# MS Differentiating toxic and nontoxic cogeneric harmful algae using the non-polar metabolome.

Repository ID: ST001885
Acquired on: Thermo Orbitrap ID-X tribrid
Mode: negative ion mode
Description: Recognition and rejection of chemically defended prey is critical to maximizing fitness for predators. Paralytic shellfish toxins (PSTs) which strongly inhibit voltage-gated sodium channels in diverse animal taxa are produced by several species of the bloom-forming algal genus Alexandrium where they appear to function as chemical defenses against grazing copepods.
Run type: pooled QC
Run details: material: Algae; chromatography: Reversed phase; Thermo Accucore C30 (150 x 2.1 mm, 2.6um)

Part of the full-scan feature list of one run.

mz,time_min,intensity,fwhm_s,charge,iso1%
771.484,4.86,1.9e5,6,1,48
903.582,4.87,3.9e5,5,1,71
212.911,4.88,1.5e5,11,-,-
825.566,4.88,1.5e5,5,1,67
847.561,4.88,1.3e5,5,1,56
729.531,4.88,2.2e5,6,1,48
358.994,4.88,1.5e5,17,-,-
593.082,4.89,1.3e5,11,-,-
829.543,4.89,1.3e5,4,-,-
750.529,4.91,3.2e5,4,1,41
738.498,4.92,1.6e5,6,1,49
1108.706,4.92,1.5e5,6,-,-
624.520,4.93,5.5e5,5,1,36
1013.550,4.93,2.3e5,6,1,84
692.508,4.93,2.2e5,5,1,40
159.975,4.94,2.6e5,24,-,-
810.276,4.94,1.7e5,4,1,47
614.492,4.94,1.3e5,4,-,-
991.631,4.95,3.9e5,14,-,-
721.468,4.95,2.8e5,6,1,40
1107.703,4.95,1.9e5,6,-,-
857.594,4.95,1.3e5,13,-,-
971.554,4.96,3.7e5,5,1,60
239.060,4.96,3.5e5,8,-,-
273.017,4.97,1.2e5,8,-,-
652.484,4.98,4.4e5,4,1,25
627.465,4.98,1.7e5,7,1,43
855.537,4.99,3.9e5,6,1,46
938.536,4.99,1.7e5,4,1,32
923.525,4.99,1.6e5,6,1,46
580.494,5.00,5.8e5,6,1,38
870.548,5.00,3.6e5,5,1,51
699.476,5.00,2.3e5,5,1,44
637.462,5.00,1.9e5,5,1,31
709.505,5.00,1.6e5,6,1,57
345.104,5.00,2.3e5,27,-,-
1029.596,5.00,2.2e5,6,-,-
823.483,5.00,1.8e5,5,1,62
679.624,5.00,1.6e5,11,-,-
663.630,5.00,1.6e5,8,1,48
992.635,5.02,2.5e5,13,-,-
821.500,5.02,1.3e5,4,1,34
700.493,5.02,1.2e5,5,1,64
753.512,5.03,8.1e5,5,1,42
752.516,5.03,2.1e5,5,-,-
955.667,5.03,2.0e5,5,1,73
606.510,5.03,1.6e5,6,1,42
1030.600,5.03,1.5e5,6,1,45
727.496,5.04,7.1e5,6,1,48
726.500,5.04,1.9e5,6,-,-
739.516,5.04,1.6e5,5,1,51
622.586,5.05,2.8e5,8,1,26
814.561,5.05,2.0e5,4,1,42
799.558,5.05,2.0e5,6,1,57
719.656,5.05,2.0e5,8,-,-
563.504,5.05,1.6e5,7,1,48
693.640,5.05,1.2e5,8,-,-
783.563,5.06,8.3e5,4,1,48
999.535,5.06,3.5e5,5,1,58
659.489,5.06,2.3e5,3,-,-
988.710,5.06,2.1e5,9,1,67
681.531,5.06,1.3e5,3,-,-
337.029,5.06,1.2e5,44,-,-
1069.663,5.06,1.2e5,3,1,96
702.500,5.07,7.0e5,4,-,-
771.484,5.07,4.1e5,3,1,38
635.598,5.07,3.4e5,4,1,51
921.575,5.07,2.6e5,4,1,48
655.515,5.07,2.1e5,3,1,38
1301.973,5.07,2.0e5,3,1,90
1013.550,5.07,1.9e5,4,-,-
706.563,5.07,1.5e5,4,1,45
677.584,5.08,2.4e5,6,1,50
605.587,5.08,1.9e5,4,1,50
716.524,5.09,2.8e5,7,-,-
1005.683,5.09,2.5e5,4,1,88
174.956,5.09,1.8e5,4,-,-
773.467,5.09,1.3e5,4,-,-
809.579,5.10,3.5e5,5,1,43
818.592,5.10,1.5e5,6,1,39
308.998,5.10,1.4e5,42,-,-
225.025,5.10,1.4e5,5,-,-
226.995,5.10,1.3e5,31,-,-
165.041,5.11,5.4e5,6,-,-
1163.264,5.11,3.8e5,6,1,110
801.565,5.11,3.7e5,5,1,39
1291.266,5.11,3.6e5,5,1,45
314.078,5.11,2.8e5,6,-,-
297.047,5.11,1.2e5,5,-,-
1287.269,5.12,8.3e5,5,1,105
240.060,5.12,3.3e5,6,-,-
703.599,5.12,3.1e5,5,1,44
387.097,5.12,2.1e5,5,1,29
1190.281,5.12,1.5e5,4,1,100
877.216,5.12,1.2e5,6,1,70
779.652,5.13,3.1e5,5,1,41
1181.284,5.13,2.5e5,5,-,-
844.608,5.13,2.4e5,5,1,53
1199.288,5.13,2.3e5,4,1,86
224.028,5.13,1.3e5,5,-,-
341.004,5.14,1.7e5,9,-,-
291.008,5.14,1.7e5,32,-,-
419.032,5.14,1.5e5,12,-,-
241.011,5.14,1.4e5,14,-,-
204.989,5.14,1.3e5,32,-,-
769.547,5.15,1.3e5,6,1,66
355.019,5.16,1.8e5,27,-,-
951.592,5.16,1.3e5,9,1,57
729.512,5.17,2.8e5,6,1,43
1080.698,5.17,1.7e5,4,1,72
387.026,5.17,1.2e5,19,-,-
805.668,5.18,4.1e5,5,1,53
660.488,5.18,3.7e5,6,1,48
774.465,5.18,1.3e5,4,1,73
613.331,5.18,1.3e5,5,2,89
853.554,5.19,1.4e5,4,1,47
653.480,5.20,3.3e5,4,1,51
627.465,5.20,2.6e5,4,1,42
753.556,5.20,1.7e5,4,1,44
785.566,5.21,5.4e5,4,1,48
1227.670,5.21,4.5e5,6,1,83
831.572,5.21,1.2e5,3,-,-
584.525,5.22,6.4e5,4,1,43
649.513,5.22,5.4e5,4,1,36
695.503,5.22,4.7e5,3,1,39
537.490,5.22,1.4e5,9,-,-
642.531,5.23,5.1e5,4,1,41
571.497,5.23,2.9e5,4,-,-
749.534,5.23,2.9e5,4,1,53
639.484,5.23,2.3e5,6,1,44
719.656,5.23,1.9e5,9,1,60
686.503,5.23,1.9e5,6,1,57
665.500,5.24,7.6e5,4,1,53
592.575,5.24,2.5e5,6,-,-
720.588,5.24,2.1e5,4,-,-
993.647,5.24,2.0e5,9,1,63
731.594,5.24,1.7e5,3,-,-
511.485,5.24,1.5e5,4,1,43
1086.649,5.24,1.5e5,4,1,70
411.384,5.24,1.5e5,6,-,-
638.536,5.24,1.4e5,4,1,54
1253.974,5.24,7.6e5,4,1,73
1066.655,5.24,7.2e5,4,1,65
1018.661,5.24,7.0e5,4,1,59
1279.973,5.24,3.4e5,4,1,71
940.645,5.24,2.1e5,4,1,67
1252.976,5.24,1.5e5,4,-,-
981.524,5.24,1.4e5,4,1,68
844.571,5.24,1.2e5,4,1,64
1225.981,5.25,2.3e5,3,1,65
635.598,5.25,2.1e5,7,1,55
1324.310,5.25,1.9e5,3,1,76
605.587,5.25,1.8e5,4,1,32
667.515,5.25,1.7e5,3,-,-
855.636,5.25,1.5e5,4,1,84
625.460,5.25,1.5e5,4,-,-
1177.724,5.25,1.5e5,4,-,-
983.539,5.25,1.4e5,6,1,85
1025.550,5.25,1.3e5,3,-,-
1541.166,5.25,1.3e5,3,-,-
653.500,5.25,1.3e5,3,-,-
1323.308,5.25,1.3e5,4,-,-
1626.111,5.25,1.3e5,3,1,140
1115.609,5.26,1.6e5,7,-,-
829.588,5.26,1.5e5,5,-,-
622.541,5.26,1.5e5,3,-,-
736.535,5.27,5.2e5,3,1,51
1490.058,5.27,3.9e5,3,1,98
658.518,5.27,3.0e5,4,1,39
1859.206,5.27,2.0e5,4,1,162
1116.612,5.27,1.8e5,6,-,-
970.522,5.27,1.4e5,3,-,-
1577.078,5.28,4.4e5,3,1,110
764.581,5.28,2.6e5,5,1,41
1542.022,5.28,2.1e5,3,1,101
969.557,5.28,1.8e5,3,1,30
997.519,5.28,1.2e5,8,1,96
747.484,5.29,4.9e5,4,1,45
782.525,5.29,3.5e5,4,1,56
746.488,5.29,2.1e5,4,-,-
952.517,5.29,1.9e5,3,-,-
1699.092,5.29,1.9e5,6,1,113
1684.082,5.29,1.3e5,6,1,125
1028.496,5.29,1.2e5,6,-,-
1570.038,5.30,3.1e5,4,1,83
173.435,5.30,2.5e5,6,-,-
1132.826,5.30,2.3e5,5,1,52
1931.050,5.30,1.2e5,3,-,-
943.501,5.31,7.1e5,6,1,71
1382.771,5.31,2.1e5,5,1,68
1725.109,5.32,5.3e5,4,1,115
1089.504,5.32,1.3e5,7,1,90
1836.061,5.33,2.4e5,3,1,116
1070.509,5.34,1.6e5,4,-,-
705.512,5.35,2.6e5,7,1,45
1069.667,5.35,1.7e5,5,1,70
994.634,5.35,1.3e5,5,-,-
801.565,5.35,1.3e5,7,-,-
1696.085,5.35,1.2e5,3,1,115
884.564,5.36,3.6e5,5,1,48
1517.058,5.36,2.4e5,2,1,113
722.503,5.36,2.1e5,4,1,37
598.497,5.36,1.8e5,3,1,58
1593.042,5.36,1.3e5,2,-,-
1479.042,5.36,3.0e5,3,1,102
676.513,5.36,1.8e5,3,1,47
1627.113,5.36,1.2e5,3,-,-
684.487,5.36,1.2e5,4,-,-
800.626,5.37,5.3e5,5,1,62
905.652,5.37,4.8e5,5,1,75
694.563,5.37,4.2e5,3,1,43
1380.006,5.37,2.7e5,3,1,74
993.647,5.37,2.1e5,6,1,44
560.481,5.37,2.0e5,3,-,-
787.552,5.37,1.8e5,3,1,65
712.506,5.37,1.5e5,3,-,-
1353.008,5.37,1.4e5,4,-,-
900.658,5.38,7.3e5,5,1,59
1354.006,5.38,4.8e5,5,1,75
775.558,5.38,4.3e5,4,1,45
667.515,5.38,3.2e5,3,1,37
1878.056,5.38,3.0e5,4,1,116
635.598,5.38,2.4e5,4,1,54
605.587,5.38,1.8e5,12,1,47
621.582,5.38,1.7e5,5,1,59
649.614,5.38,1.4e5,18,-,-
779.725,5.38,1.4e5,7,-,-
971.664,5.38,1.3e5,7,-,-
740.514,5.38,1.2e5,3,-,-
1029.597,5.38,1.2e5,5,1,65
968.540,5.39,7.5e5,2,-,-
481.427,5.39,5.6e5,5,1,38
796.503,5.39,2.5e5,4,-,-
929.493,5.39,1.8e5,5,1,71
507.443,5.39,1.7e5,3,1,41
580.531,5.39,1.5e5,4,-,-
1045.681,5.39,1.4e5,9,-,-
777.510,5.39,1.3e5,6,-,-
947.678,5.39,1.2e5,14,-,-
799.483,5.40,7.4e5,5,1,59
173.436,5.40,2.6e5,10,-,-
159.975,5.40,2.0e5,17,-,-
1121.933,5.40,1.8e5,4,1,94
981.523,5.40,1.8e5,10,-,-
1406.956,5.40,1.7e5,3,1,54
255.233,5.40,1.5e5,4,-,-
593.082,5.40,1.4e5,5,-,-
705.640,5.40,1.2e5,6,-,-
948.681,5.40,1.2e5,11,-,-
1037.511,5.41,7.6e5,6,1,76
677.473,5.41,3.3e5,4,1,47
923.516,5.41,2.0e5,5,1,56
1059.494,5.41,1.5e5,7,1,92
156.066,5.41,1.3e5,17,-,-
827.589,5.42,7.7e5,6,1,45
1894.050,5.42,5.9e5,3,1,139
991.505,5.42,4.7e5,6,1,79
959.496,5.42,4.5e5,4,1,74
1083.501,5.42,2.4e5,4,1,70
173.435,5.42,1.8e5,8,-,-
1848.042,5.42,1.3e5,3,1,119
869.561,5.43,6.1e5,7,1,78
1609.050,5.43,1.9e5,5,-,-
691.500,5.43,1.7e5,5,-,-
1275.885,5.43,1.6e5,8,1,116
691.515,5.43,1.5e5,8,-,-
1013.514,5.43,1.3e5,4,-,-
1727.104,5.43,1.3e5,4,-,-
1893.074,5.43,1.3e5,4,-,-
1352.028,5.44,4.1e5,5,1,109
915.552,5.44,2.6e5,5,1,61
170.833,5.44,2.0e5,7,-,-
1007.866,5.44,1.7e5,5,1,85
168.836,5.44,1.6e5,5,-,-
897.662,5.44,1.4e5,8,1,61
789.626,5.44,1.2e5,9,-,-
791.545,5.45,4.8e5,6,1,56
913.534,5.45,3.5e5,5,1,73
1157.752,5.45,1.5e5,9,1,58
953.551,5.45,1.4e5,10,-,-
691.599,5.46,6.7e5,6,1,58
467.284,5.46,5.0e5,4,1,23
1041.582,5.46,2.4e5,7,1,82
1634.067,5.46,2.1e5,3,1,104
995.663,5.46,1.5e5,11,1,69
1381.024,5.46,1.4e5,5,1,72
1959.409,5.46,1.4e5,4,1,65
1305.899,5.46,1.3e5,5,1,122
701.492,5.47,8.1e5,5,1,58
1033.881,5.47,3.6e5,4,1,72
1378.044,5.47,3.5e5,4,1,126
367.358,5.47,2.9e5,6,1,25
858.595,5.47,2.1e5,3,1,44
385.010,5.47,1.3e5,4,-,-
717.615,5.47,6.0e5,5,1,48
825.498,5.47,5.8e5,6,1,55
633.557,5.47,5.1e5,4,1,39
1432.038,5.47,1.6e5,4,1,44
577.520,5.47,1.3e5,8,-,-
887.626,5.47,1.2e5,4,1,44
1273.874,5.49,3.5e5,4,1,96
1618.036,5.49,2.1e5,4,1,106
954.515,5.49,2.1e5,4,-,-
1504.091,5.49,1.3e5,3,1,81
827.539,5.50,4.9e5,5,1,63
823.515,5.50,2.8e5,7,1,59
1406.038,5.50,1.8e5,5,1,126
880.579,5.50,1.7e5,4,-,-
707.656,5.50,1.5e5,11,-,-
523.511,5.50,1.3e5,15,-,-
881.575,5.51,7.2e5,4,1,60
248.961,5.51,3.1e5,5,-,-
174.956,5.51,1.5e5,17,-,-
595.542,5.52,1.6e5,7,1,48
1027.566,5.52,1.4e5,4,1,81
854.558,5.52,1.2e5,3,-,-
299.099,5.53,4.2e5,17,-,-
951.545,5.53,2.4e5,4,-,-
345.104,5.53,2.2e5,10,-,-
952.548,5.54,2.5e5,11,-,-
313.079,5.54,2.0e5,9,-,-
694.563,5.56,2.4e5,6,1,49
884.564,5.57,5.6e5,5,1,62
802.569,5.58,4.3e5,5,-,-
719.594,5.58,2.6e5,6,1,33
799.582,5.58,1.5e5,5,1,60
771.563,5.58,1.3e5,4,-,-
351.008,5.58,1.2e5,8,-,-
696.471,5.58,1.2e5,3,-,-
697.468,5.59,5.1e5,3,1,48
789.565,5.59,5.0e5,4,1,37
1009.555,5.59,2.2e5,6,1,74
691.500,5.60,5.8e5,4,1,46
1152.945,5.60,2.1e5,3,-,-
645.495,5.60,1.8e5,4,1,38
192.989,5.60,1.3e5,15,-,-
757.562,5.60,1.3e5,6,1,45
1153.942,5.60,7.9e5,3,1,64
293.176,5.60,3.6e5,23,-,-
787.594,5.60,3.0e5,4,1,55
745.610,5.60,2.7e5,5,1,58
1179.941,5.60,2.0e5,3,1,63
899.533,5.60,1.7e5,6,1,47
585.473,5.60,1.7e5,4,-,-
677.572,5.60,1.2e5,6,-,-
677.479,5.60,1.2e5,3,-,-
1018.513,5.61,3.5e5,5,1,81
1089.668,5.61,1.7e5,7,-,-
1860.381,5.64,3.8e5,4,1,125
1179.958,5.64,2.6e5,4,1,80
805.620,5.64,2.1e5,5,1,46
535.474,5.64,1.9e5,4,1,37
610.541,5.64,1.7e5,4,1,54
882.655,5.64,1.5e5,3,-,-
1006.003,5.65,7.0e5,6,1,76
942.660,5.65,2.7e5,8,1,81
1121.695,5.65,2.4e5,4,1,68
1088.664,5.65,1.8e5,8,-,-
551.506,5.65,1.7e5,4,1,30
1232.977,5.65,1.4e5,3,-,-
611.489,5.66,4.2e5,4,1,52
881.652,5.66,1.7e5,5,-,-
495.443,5.66,1.3e5,4,-,-
1205.974,5.67,3.1e5,4,1,107
691.661,5.67,1.4e5,8,-,-
847.646,5.67,1.3e5,4,1,45
691.552,5.67,1.2e5,5,1,59
223.028,5.68,7.3e5,2,-,-
745.578,5.68,2.6e5,4,1,44
593.487,5.68,2.0e5,7,1,38
1231.975,5.68,2.0e5,3,-,-
759.626,5.68,1.7e5,3,1,56
781.543,5.68,1.5e5,3,1,61
737.536,5.68,1.5e5,3,1,44
703.661,5.68,1.2e5,6,-,-
1008.009,5.69,1.7e5,5,-,-
297.047,5.69,1.7e5,5,-,-
224.028,5.69,1.6e5,4,-,-
405.017,5.69,1.5e5,4,-,-
1025.254,5.69,1.4e5,3,1,71
807.578,5.69,1.3e5,6,-,-
1045.666,5.70,6.1e5,4,1,59
515.472,5.70,4.3e5,8,1,36
663.629,5.70,3.4e5,4,1,46
951.235,5.70,2.9e5,4,1,53
595.542,5.70,2.8e5,4,1,32
240.060,5.70,2.7e5,3,-,-
691.599,5.70,1.8e5,5,1,52
591.404,5.70,1.8e5,4,1,57
751.584,5.70,1.5e5,4,1,63
547.399,5.70,1.4e5,3,-,-
314.078,5.71,3.7e5,4,-,-
387.097,5.71,2.4e5,4,1,35
565.405,5.71,2.1e5,4,1,48
896.509,5.71,1.4e5,5,-,-
777.600,5.71,6.8e5,5,1,45
1237.283,5.71,5.5e5,3,1,105
639.477,5.71,3.3e5,4,1,29
1264.300,5.71,2.4e5,3,1,84
248.961,5.71,1.7e5,3,-,-
